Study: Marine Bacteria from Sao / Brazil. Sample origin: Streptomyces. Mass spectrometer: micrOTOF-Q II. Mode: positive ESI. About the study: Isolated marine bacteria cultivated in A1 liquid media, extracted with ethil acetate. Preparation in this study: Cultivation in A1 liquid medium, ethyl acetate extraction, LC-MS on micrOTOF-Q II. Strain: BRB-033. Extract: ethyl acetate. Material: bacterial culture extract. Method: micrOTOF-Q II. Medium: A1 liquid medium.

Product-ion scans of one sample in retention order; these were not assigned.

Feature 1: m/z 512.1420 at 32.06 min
96.082 32
98.094 28
263.083 29
345.143 999
346.152 204
347.142 69
421.200 29
441.130 21
471.102 134
472.107 30
473.101 115
495.404 22
509.567 55
510.357 24
510.505 152

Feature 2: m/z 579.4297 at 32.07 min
133.088 649
265.166 528
283.178 299
309.196 420
310.197 248
313.311 886
314.308 395
353.224 278
357.338 894
358.342 305
397.245 321
428.276 266
441.272 461
485.294 291
547.330 334
565.426 250
576.536 244
577.405 999

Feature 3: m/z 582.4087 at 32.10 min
107.080 230
133.092 530
265.164 394
283.260 549
284.260 271
305.152 262
313.316 452
327.193 301
334.200 252
341.269 630
353.217 475
357.337 339
371.230 621
419.400 236
421.245 294
569.314 281
579.557 246
580.565 999

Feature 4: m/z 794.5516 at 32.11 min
104.038 35
121.064 37
269.698 60
291.226 138
292.239 38
299.730 45
311.313 58
313.192 49
330.265 35
341.327 37
369.384 39
374.125 35
392.971 41
465.360 45
605.529 73
658.490 39
751.574 43
794.542 999

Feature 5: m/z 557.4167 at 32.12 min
133.088 391
291.234 691
309.198 768
311.228 267
313.309 999
327.199 329
353.222 424
357.333 398
371.233 851
421.237 455
425.321 260
539.403 317
540.419 546
547.321 403
548.330 260
554.565 331
555.446 522
555.566 431

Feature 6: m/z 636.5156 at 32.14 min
99.036 395
105.069 386
115.077 376
117.089 999
283.257 458
291.214 889
311.283 454
349.260 717
389.265 343
407.294 421
451.336 543
465.338 369
523.376 414
563.368 315
617.527 341
619.510 499
634.458 306
634.633 362

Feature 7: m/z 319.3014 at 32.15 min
102.035 227
109.089 312
134.053 298
156.090 184
258.145 227
262.158 467
273.118 390
274.150 290
275.127 269
278.161 149
287.160 375
289.186 212
303.230 255
304.200 248
305.230 375
307.077 120
309.041 198
317.221 999

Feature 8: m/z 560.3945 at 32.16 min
91.051 115
101.059 103
121.098 144
133.084 203
281.163 136
291.232 999
292.234 270
313.305 175
327.196 93
349.273 104
353.218 92
357.341 126
420.367 106
463.392 103
505.207 359
544.373 189
545.388 104
558.494 236

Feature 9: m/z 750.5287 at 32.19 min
91.050 39
109.100 78
279.709 40
283.289 113
291.245 41
311.323 37
331.272 37
337.199 35
341.337 204
342.349 40
369.371 51
399.378 64
400.397 39
481.361 54
529.367 35
747.556 78
748.561 253
750.521 999

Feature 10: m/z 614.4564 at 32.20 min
121.063 534
133.086 592
291.221 618
301.065 428
327.197 402
355.064 808
356.074 565
357.080 782
371.234 486
397.245 460
415.255 909
416.244 586
425.344 476
595.468 407
597.450 999
598.453 608
599.455 893
612.493 729

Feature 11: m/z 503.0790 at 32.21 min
109.106 395
127.104 230
133.090 289
274.176 230
330.182 276
356.183 221
359.207 306
416.331 319
445.222 255
448.229 242
449.182 310
471.374 255
472.392 302
482.358 225
485.331 332
487.289 225
500.419 867
501.409 999

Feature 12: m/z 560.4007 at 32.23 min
91.053 231
101.054 94
119.084 127
131.082 87
281.184 66
288.146 104
291.232 999
292.233 147
305.245 96
309.279 125
371.226 82
425.315 79
434.378 72
504.245 90
545.409 106
557.430 136
558.362 78
558.499 344

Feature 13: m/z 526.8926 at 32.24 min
107.071 76
133.082 90
261.226 128
301.132 106
319.252 72
327.193 544
328.202 153
352.256 69
357.242 78
467.350 71
485.357 98
489.414 73
507.437 87
509.390 114
511.385 102
523.597 254
524.590 999
525.377 202

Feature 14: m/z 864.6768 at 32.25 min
283.309 234
309.275 168
341.340 999
342.344 218
351.165 202
369.370 245
383.812 155
399.396 181
413.173 242
428.407 213
453.191 192
454.220 192
481.338 158
599.253 268
623.353 171
652.007 155
663.405 166
864.686 213

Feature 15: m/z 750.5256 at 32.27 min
107.082 40
109.099 48
117.087 28
283.292 24
284.299 31
291.224 34
335.257 54
341.334 146
369.367 47
370.369 33
399.375 98
475.427 29
481.356 46
529.353 41
530.362 33
747.556 61
748.565 134
750.519 999

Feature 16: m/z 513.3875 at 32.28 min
95.078 219
131.068 248
301.264 263
309.187 231
314.307 283
327.198 257
327.291 323
375.194 240
458.147 237
459.262 237
471.100 999
473.105 502
495.389 318
496.404 243
510.401 416
510.486 378
511.425 323
511.496 375

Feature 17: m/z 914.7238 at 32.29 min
193.864 622
271.186 999
280.178 573
282.221 606
283.284 802
316.766 606
341.326 819
351.231 622
355.825 688
496.393 655
517.435 573
574.727 688
596.351 688
617.397 639
619.294 688
679.438 573
713.153 720
724.464 573

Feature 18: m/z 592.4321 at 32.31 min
107.080 263
109.097 223
291.248 243
297.295 319
310.199 204
311.214 220
353.168 246
409.275 191
460.330 204
520.132 197
534.268 293
559.489 269
560.537 374
573.403 342
577.559 999
590.422 407
590.565 450
592.434 443

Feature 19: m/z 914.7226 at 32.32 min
107.028 548
268.174 548
295.212 483
309.291 440
314.210 408
341.350 999
348.769 387
376.339 451
403.249 451
503.904 655
508.326 408
537.400 387
554.246 526
607.400 408
637.467 398
793.285 516
888.645 559
899.839 419

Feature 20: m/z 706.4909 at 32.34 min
91.052 65
95.081 36
105.064 39
121.063 35
291.221 70
311.176 136
311.325 96
312.193 47
312.336 39
331.253 50
369.368 130
370.369 45
411.363 105
412.362 71
437.327 62
485.356 41
704.554 180
706.495 999

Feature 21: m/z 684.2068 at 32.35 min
269.242 54
285.009 71
299.072 104
300.060 58
342.993 70
343.990 46
355.068 340
356.077 140
357.066 58
359.036 167
360.022 88
418.988 110
429.089 999
430.090 475
431.088 175
668.551 127
682.544 125
684.206 359

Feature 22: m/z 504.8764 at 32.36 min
224.124 182
264.190 223
290.210 295
298.076 174
305.279 170
307.218 276
314.233 174
315.261 167
327.234 174
339.301 182
359.216 288
360.219 197
405.318 261
406.295 182
447.290 257
473.418 299
474.322 189
502.429 999

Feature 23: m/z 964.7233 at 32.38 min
116.071 453
117.094 466
133.083 999
291.739 639
305.246 453
341.338 680
422.286 466
428.389 560
446.401 666
471.421 466
507.277 480
621.459 519
631.486 546
904.967 533
919.494 466
948.715 533
949.685 626
963.218 639

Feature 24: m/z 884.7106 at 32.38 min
109.096 279
266.174 354
290.724 527
311.333 527
330.800 261
341.344 999
342.359 254
369.373 832
370.372 248
391.290 410
399.378 279
418.400 273
427.405 372
457.419 248
484.931 254
649.598 254
792.600 254
843.521 304

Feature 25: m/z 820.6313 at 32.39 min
115.097 335
127.075 248
283.297 659
284.301 254
289.246 274
311.339 629
331.234 248
341.333 999
342.344 385
349.259 324
399.384 431
438.322 411
496.366 436
523.359 396
548.680 274
591.514 299
605.519 264
804.545 330

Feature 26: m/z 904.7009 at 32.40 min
133.077 820
170.020 716
340.232 686
372.217 567
390.297 477
393.217 477
398.279 656
412.309 626
435.993 552
457.411 522
471.098 552
496.353 597
517.348 537
527.443 999
543.439 641
547.398 581
593.393 522
900.169 522

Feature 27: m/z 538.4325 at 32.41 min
284.331 56
298.353 43
536.610 999

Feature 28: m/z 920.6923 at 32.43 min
97.100 767
117.082 507
270.718 767
277.213 579
281.045 536
371.710 608
418.496 478
472.349 463
490.436 492
503.292 550
563.435 478
602.885 449
650.474 622
679.388 579
684.506 550
787.645 507
905.668 999
906.690 550

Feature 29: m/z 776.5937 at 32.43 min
117.087 204
283.294 285
335.255 166
341.345 999
342.349 127
349.261 95
369.389 167
370.369 130
399.379 350
400.399 157
427.432 109
482.352 108
509.373 103
510.382 105
515.451 188
759.570 120
761.543 154
776.586 724

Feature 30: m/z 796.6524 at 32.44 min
109.095 96
117.099 117
133.100 103
135.114 97
305.191 92
311.332 259
335.740 103
341.349 147
369.376 133
400.411 115
404.315 105
483.351 117
497.380 96
575.379 103
693.771 115
779.622 133
780.614 183
796.641 999

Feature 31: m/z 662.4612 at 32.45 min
103.048 78
107.074 74
283.291 83
290.744 80
305.241 70
311.182 123
311.289 115
335.253 81
341.344 82
349.260 59
393.304 82
399.382 75
407.323 77
409.336 59
648.632 62
659.504 101
660.494 99
662.462 999

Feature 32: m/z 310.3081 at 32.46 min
100.072 36
101.053 33
107.086 43
109.104 18
128.111 36
239.188 21
249.114 21
268.261 54
281.188 22
292.216 26
293.120 27
293.207 27
294.140 28
295.234 35
297.146 27
308.235 125
308.720 19
310.304 999

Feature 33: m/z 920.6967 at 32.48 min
105.068 731
127.031 963
133.093 624
149.896 981
263.148 928
311.331 767
369.365 767
387.387 803
484.431 910
520.911 999
551.927 874
631.509 749
719.475 642
757.406 642
890.549 660
897.222 856
905.685 839
906.698 785

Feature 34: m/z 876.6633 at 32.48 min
116.052 89
133.075 80
135.072 111
283.291 107
337.191 70
341.339 127
367.828 122
371.276 69
424.353 75
442.753 87
455.315 84
471.103 999
472.125 101
473.097 117
591.547 75
680.391 75
717.587 69
859.430 77

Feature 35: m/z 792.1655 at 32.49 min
117.090 159
311.332 372
312.324 183
315.746 114
326.251 116
341.361 114
367.255 118
369.373 999
370.375 501
371.408 109
374.325 109
397.349 195
407.283 109
427.414 282
428.421 316
429.420 125
505.448 107
606.542 112

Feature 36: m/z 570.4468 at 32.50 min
95.078 330
134.085 169
291.242 189
299.155 211
300.160 129
371.227 992
372.229 191
425.319 460
465.367 149
515.290 132
517.439 134
533.463 147
551.480 174
552.448 144
553.442 482
567.580 296
568.569 748
570.452 999

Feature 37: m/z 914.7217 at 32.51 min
95.080 999
109.098 672
111.108 749
118.105 980
131.072 807
133.081 692
335.300 788
345.134 922
362.962 730
406.817 672
417.287 692
473.107 672
523.424 768
530.512 768
534.387 692
598.458 730
660.606 711
844.510 692

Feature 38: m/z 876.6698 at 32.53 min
90.061 109
116.051 147
283.305 87
286.043 189
358.337 132
367.826 96
369.373 132
373.788 91
376.834 105
428.428 91
471.095 999
472.094 80
473.101 207
747.595 114
860.629 323
860.837 92
861.624 352
874.569 107

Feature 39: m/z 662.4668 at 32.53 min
91.052 31
105.072 34
121.067 57
261.213 35
283.304 30
291.218 45
305.261 48
311.185 37
311.298 30
325.214 46
335.257 71
399.375 44
451.346 58
507.394 33
628.556 30
659.464 72
660.533 49
662.458 999

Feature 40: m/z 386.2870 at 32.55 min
95.072 28
105.050 31
106.070 39
109.105 33
134.092 67
259.214 53
273.236 32
285.232 19
312.167 33
314.194 52
315.199 29
331.323 43
339.299 22
352.212 31
367.246 20
369.215 20
384.260 66
386.283 999

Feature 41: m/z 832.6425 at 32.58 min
133.085 74
285.005 62
297.079 44
299.065 141
341.003 55
341.344 80
358.333 43
359.021 39
371.105 215
373.075 44
445.122 60
519.148 41
635.368 41
815.596 123
816.604 274
817.615 74
818.591 50
832.631 999

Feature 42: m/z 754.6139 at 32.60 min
117.091 87
301.271 156
311.342 64
325.212 63
329.931 70
335.168 61
341.336 97
405.268 75
431.214 64
451.356 68
468.396 118
507.351 87
619.434 83
706.527 74
735.629 75
751.617 79
752.621 589
754.604 999

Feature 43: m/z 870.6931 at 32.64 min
309.285 999
313.315 269
315.250 333
341.344 595
342.347 418
353.811 319
399.397 559
405.307 276
410.316 319
411.280 312
439.787 376
518.375 312
531.416 340
595.604 283
665.480 319
679.438 290
856.598 283
870.704 404

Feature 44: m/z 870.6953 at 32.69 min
124.131 390
145.075 390
295.228 485
302.351 380
309.278 999
341.344 847
425.317 400
427.275 647
473.412 476
493.536 400
554.416 561
559.406 380
586.684 390
593.519 504
672.467 638
712.451 438
785.495 409
854.652 447

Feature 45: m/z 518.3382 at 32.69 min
98.093 77
105.069 11
124.112 14
126.125 13
378.287 12
392.288 18
393.297 14
394.311 270
395.315 68
396.317 9
463.226 12
480.341 25
481.349 15
482.362 211
483.368 63
484.375 11
516.323 423
518.336 999

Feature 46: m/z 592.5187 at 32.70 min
101.067 57
109.110 62
115.082 58
297.297 82
301.273 65
313.188 59
325.304 84
341.347 57
345.269 63
369.227 72
407.320 282
447.256 82
491.423 65
573.414 154
589.420 58
590.436 90
590.563 254
592.520 999

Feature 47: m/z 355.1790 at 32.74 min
107.085 104
129.075 112
257.114 96
266.184 100
269.105 88
269.210 102
270.109 76
283.187 86
299.332 70
300.162 100
310.145 70
311.114 86
313.176 72
338.243 82
339.146 108
340.181 92
353.299 163
355.179 999

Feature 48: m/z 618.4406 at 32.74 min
95.065 160
134.094 170
281.173 151
290.985 144
291.233 999
325.255 144
349.263 346
415.255 179
416.273 163
438.352 951
439.361 215
440.356 189
450.433 160
461.265 151
543.976 275
601.429 183
615.454 215
616.451 481

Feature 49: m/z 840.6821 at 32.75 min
97.063 367
121.091 398
263.089 335
270.713 335
273.181 531
310.230 375
311.336 335
313.176 406
320.232 398
341.326 414
353.810 421
360.271 304
383.182 390
396.844 335
403.325 382
407.321 999
425.316 437
661.393 335

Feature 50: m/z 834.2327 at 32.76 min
283.295 224
285.025 228
297.079 177
299.070 406
300.069 228
301.053 245
341.340 999
355.070 251
356.077 255
359.029 351
360.028 196
369.375 232
371.102 481
372.099 479
373.104 312
445.120 257
446.118 306
447.115 387

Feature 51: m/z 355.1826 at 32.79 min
102.130 159
161.093 185
167.082 166
255.320 152
280.132 137
295.279 118
297.147 104
305.726 100
307.108 122
311.143 133
312.133 192
314.194 133
324.222 152
325.135 303
336.254 100
340.154 300
353.279 385
355.181 999

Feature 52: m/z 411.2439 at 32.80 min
257.109 31
269.110 23
270.113 48
271.112 21
283.116 30
284.130 30
287.116 27
297.144 81
312.127 99
324.126 22
325.135 115
326.132 29
339.148 64
340.168 48
355.180 999
356.180 249
357.187 20

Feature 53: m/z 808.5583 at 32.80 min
131.081 268
269.169 180
284.715 242
285.224 176
302.194 297
311.332 309
335.246 171
341.349 301
369.374 293
377.298 176
385.296 213
414.277 171
428.406 184
488.352 209
553.435 176
555.852 188
793.698 184
808.566 999

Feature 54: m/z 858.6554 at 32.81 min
103.037 680
115.069 583
124.118 583
275.246 527
296.185 472
335.244 486
339.892 458
371.355 819
402.809 805
429.269 527
443.493 555
473.347 527
504.468 527
523.365 458
533.357 541
575.407 638
723.467 999
812.467 583

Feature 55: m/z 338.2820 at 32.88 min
95.079 46
106.059 64
122.997 33
130.162 28
134.093 24
135.103 22
236.119 24
253.095 37
258.109 32
266.193 37
267.134 35
298.323 57
321.249 46
322.147 26
322.244 32
324.171 29
336.280 177
338.281 999

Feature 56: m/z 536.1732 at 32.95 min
101.069 99
281.054 217
282.057 102
283.035 268
284.325 133
299.060 999
300.062 232
301.060 153
359.018 132
415.034 901
416.041 349
417.022 135
503.102 376
503.463 127
504.117 99
519.158 121
534.497 986
536.179 116

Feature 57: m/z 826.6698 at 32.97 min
94.063 50
115.079 52
133.081 101
283.295 61
295.196 76
313.309 58
369.196 61
404.301 68
440.865 54
460.842 54
465.328 87
495.317 61
603.411 55
604.426 55
650.546 57
766.658 76
782.392 61
826.662 999

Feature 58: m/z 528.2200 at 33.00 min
112.084 66
257.013 162
259.015 110
327.204 318
328.192 124
335.666 81
339.095 999
341.096 71
367.242 71
406.342 72
414.401 66
424.963 87
480.403 77
508.425 75
509.409 104
525.372 96
526.438 219
526.525 197

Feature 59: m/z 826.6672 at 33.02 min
97.091 30
293.197 17
294.156 17
316.197 17
345.311 17
359.284 17
360.745 21
368.838 19
389.439 21
403.309 27
426.363 19
478.360 19
486.370 18
548.222 18
591.489 18
655.449 20
810.639 42
826.659 999

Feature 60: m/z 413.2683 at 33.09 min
109.121 61
111.111 47
116.869 42
119.090 42
120.086 53
133.083 48
271.146 79
301.134 84
302.130 53
303.142 38
326.285 41
342.219 48
395.309 40
397.265 41
398.283 37
410.299 40
411.370 70
413.272 999

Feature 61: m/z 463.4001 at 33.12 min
109.093 589
168.036 538
265.146 500
297.296 576
321.248 768
336.326 500
403.317 525
406.342 679
409.311 551
419.357 564
421.295 538
422.411 589
423.249 897
436.204 525
442.486 474
446.374 525
447.392 999
461.374 922

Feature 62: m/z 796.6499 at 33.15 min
101.051 27
109.107 50
270.219 29
283.297 55
301.765 39
311.326 47
315.289 35
336.226 32
341.338 50
373.754 37
399.397 64
461.332 46
573.506 41
598.430 27
613.461 31
731.588 27
780.603 50
796.650 999

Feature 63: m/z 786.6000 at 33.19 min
118.090 55
233.182 45
300.198 57
311.293 999
312.302 215
313.292 53
337.246 56
398.340 55
399.292 55
427.231 60
443.376 64
444.818 64
452.121 46
546.344 47
769.588 333
770.571 51
771.579 154
772.571 85

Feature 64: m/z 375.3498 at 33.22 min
117.075 194
263.218 282
278.186 282
290.184 282
297.245 590
298.234 235
302.129 228
304.209 282
311.107 215
312.160 235
316.205 188
319.215 308
345.238 248
347.258 295
356.251 241
357.363 221
359.333 194
373.240 999

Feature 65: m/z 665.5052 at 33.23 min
291.223 683
301.260 397
307.245 301
331.217 259
385.294 312
389.262 567
407.381 278
447.302 405
463.347 393
465.358 336
474.357 251
483.374 297
500.394 336
505.339 405
559.421 336
621.422 563
662.524 459
663.460 999

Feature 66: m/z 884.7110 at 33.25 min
109.100 363
227.196 409
295.199 463
311.336 654
312.339 354
313.183 381
338.796 454
341.338 999
349.247 608
366.315 354
370.380 409
382.837 354
427.414 536
505.321 381
581.717 390
658.484 336
831.657 490
878.166 409

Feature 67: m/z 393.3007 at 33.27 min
121.024 26
125.127 33
148.038 29
151.094 27
197.117 23
260.158 26
267.295 29
297.245 36
330.241 26
336.351 26
363.285 25
375.211 29
375.352 83
376.352 32
377.326 28
377.421 26
391.297 94
393.298 999

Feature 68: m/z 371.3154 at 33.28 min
100.958 24
101.059 500
107.067 107
111.046 168
112.043 107
266.101 85
297.317 107
351.145 85
354.286 88
356.227 45
368.411 179
368.792 29
368.947 45
369.112 45
369.427 999

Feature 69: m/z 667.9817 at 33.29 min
117.086 351
272.197 442
273.174 467
291.207 491
311.221 355
331.203 603
389.247 999
407.293 545
425.365 330
447.321 285
503.346 281
505.317 268
563.383 405
564.385 355
621.418 512
622.407 260
665.393 326
666.480 491

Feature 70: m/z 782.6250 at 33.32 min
117.082 36
227.213 39
294.200 55
309.287 48
310.272 44
311.327 39
328.219 39
341.328 44
362.236 45
410.426 40
454.329 39
465.327 38
488.325 37
615.470 36
676.444 36
766.629 39
767.566 45
782.634 999

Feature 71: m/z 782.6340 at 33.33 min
109.129 47
131.090 35
233.176 36
283.279 36
309.289 54
317.145 39
341.347 34
369.362 41
454.282 43
476.337 35
490.359 35
528.332 37
544.352 39
545.379 32
571.280 37
581.436 33
617.480 35
782.629 999

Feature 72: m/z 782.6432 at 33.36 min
95.080 28
97.104 17
116.071 15
117.092 16
118.103 16
311.203 27
342.339 23
369.383 20
374.249 19
425.910 16
447.309 18
475.220 17
526.447 15
540.404 17
737.466 22
765.608 37
778.597 21
782.636 999

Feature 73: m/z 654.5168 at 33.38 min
98.066 22
119.081 24
283.160 24
309.281 72
310.290 41
311.294 999
312.295 261
313.299 60
371.240 30
407.344 37
415.242 32
416.236 22
637.496 196
638.494 60
639.503 101
640.474 35
652.651 26
654.519 317

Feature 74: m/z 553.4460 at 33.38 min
298.344 137
299.353 65
550.628 999
551.632 813
553.438 177
